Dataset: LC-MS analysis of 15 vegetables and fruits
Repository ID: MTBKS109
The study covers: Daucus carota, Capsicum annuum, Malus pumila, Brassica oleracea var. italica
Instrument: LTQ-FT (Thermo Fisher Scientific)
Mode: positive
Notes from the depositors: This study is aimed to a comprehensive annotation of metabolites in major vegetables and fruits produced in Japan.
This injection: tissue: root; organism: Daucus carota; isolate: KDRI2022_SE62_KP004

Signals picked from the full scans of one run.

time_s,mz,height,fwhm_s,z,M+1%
1921,750.203,9.8e4,24,-,-
1921,742.837,8.8e4,20,-,-
1921,743.984,8.7e4,20,-,-
1921,748.641,8.4e4,24,-,-
1926,761.213,2.5e5,24,-,-
1929,520.639,1.2e5,12,-,-
1933,905.256,1.1e6,20,1,43
1942,474.106,4.8e5,27,1,23
1942,502.149,2.2e5,32,1,22
1946,872.246,1.8e5,19,1,41
1946,514.214,1.3e5,19,-,-
1946,658.155,1.3e5,23,1,35
1946,370.170,1.2e5,23,1,17
1946,335.133,1.0e5,23,-,-
1946,307.102,8.0e4,27,-,-
1951,761.192,1.6e6,27,1,39
1951,474.173,2.0e5,27,1,21
1960,397.170,1.6e5,23,1,16
1960,525.217,1.2e5,23,1,23
1960,526.638,8.9e4,13,-,-
1965,517.660,8.3e4,23,2,50
1969,298.097,1.1e5,19,-,-
1969,611.161,9.1e4,23,1,29
1974,539.163,7.0e5,23,2,53
1974,1081.303,1.0e5,23,1,51
1974,1077.319,9.3e4,19,1,48
1979,532.155,1.7e5,19,2,53
1979,518.650,1.6e5,19,2,52
1983,660.170,1.0e6,25,1,32
1983,510.652,1.1e5,20,2,56
1988,413.141,1.9e5,20,-,-
1993,525.217,1.0e5,25,-,-
1993,307.168,8.2e4,21,-,-
1999,355.102,9.0e5,28,1,17
1999,762.245,7.1e5,25,1,37
1999,907.253,1.0e5,16,-,-
2004,745.218,2.2e6,25,1,35
2009,1325.364,2.7e5,22,1,57
2012,581.149,3.2e7,22,1,29
2012,905.235,4.8e6,22,1,44
2012,727.209,4.4e5,17,1,37
2012,287.055,3.4e5,22,1,17
2012,1179.308,2.2e5,12,-,-
2012,1161.297,2.1e5,22,1,56
2012,599.160,1.9e5,26,1,23
2016,579.135,1.5e5,22,1,27
2016,581.068,1.4e5,21,-,-
2021,1046.319,8.8e4,21,1,49
2025,761.213,1.2e6,21,1,35
2025,757.218,4.6e5,21,1,35
2025,523.660,2.3e5,29,2,64
2030,517.155,1.8e5,25,-,-
2030,937.260,1.4e5,21,-,-
2034,1081.300,4.3e5,16,1,51
2034,1323.345,2.2e5,34,1,58
2038,721.244,1.7e5,16,-,-
2038,613.681,9.3e4,42,-,-
2038,962.244,8.0e4,43,-,-
2042,673.219,1.5e5,20,-,-
2042,803.248,1.1e5,29,-,-
2042,748.640,8.1e4,29,-,-
2046,205.097,5.3e6,26,1,11
2046,409.186,1.5e6,21,1,24
2046,188.070,8.6e5,21,1,11
2046,246.123,4.1e5,21,-,-
2046,677.020,1.7e5,26,-,-
2046,614.739,1.4e5,26,-,-
2046,675.748,1.4e5,26,-,-
2046,750.201,1.4e5,17,-,-
2046,612.644,1.2e5,26,-,-
2046,747.086,1.1e5,26,-,-
2046,964.818,9.8e4,26,-,-
2046,959.680,8.9e4,20,-,-
2050,571.154,6.0e6,17,1,29
2050,547.190,1.8e5,29,1,27
2050,937.209,9.2e4,13,-,-
2054,601.260,3.0e5,13,-,-
2054,593.197,1.1e5,17,-,-
2070,863.222,4.2e5,14,1,44
2073,384.092,4.6e5,31,1,18
2073,349.055,3.9e5,35,1,20
2073,750.150,3.0e5,23,1,38
2073,367.065,2.7e5,35,1,16
2073,1111.313,1.8e5,15,1,53
2086,375.092,5.4e5,23,1,18
2090,949.258,2.1e7,15,1,46
2090,759.198,2.5e5,15,1,32
2093,1243.358,5.6e5,27,1,60
2104,1081.303,4.8e6,22,1,55
2112,919.045,1.6e6,22,-,-
2112,918.917,6.2e5,19,-,-
2112,919.937,4.3e5,22,-,-
2112,920.592,3.8e5,18,-,-
2112,918.757,3.4e5,18,-,-
2112,747.086,3.4e5,28,-,-
2112,846.081,1.7e5,18,-,-
2112,921.533,9.1e4,22,-,-
2112,917.001,8.3e4,17,-,-
2115,919.248,2.2e8,22,1,46
2115,917.239,7.4e5,26,-,-
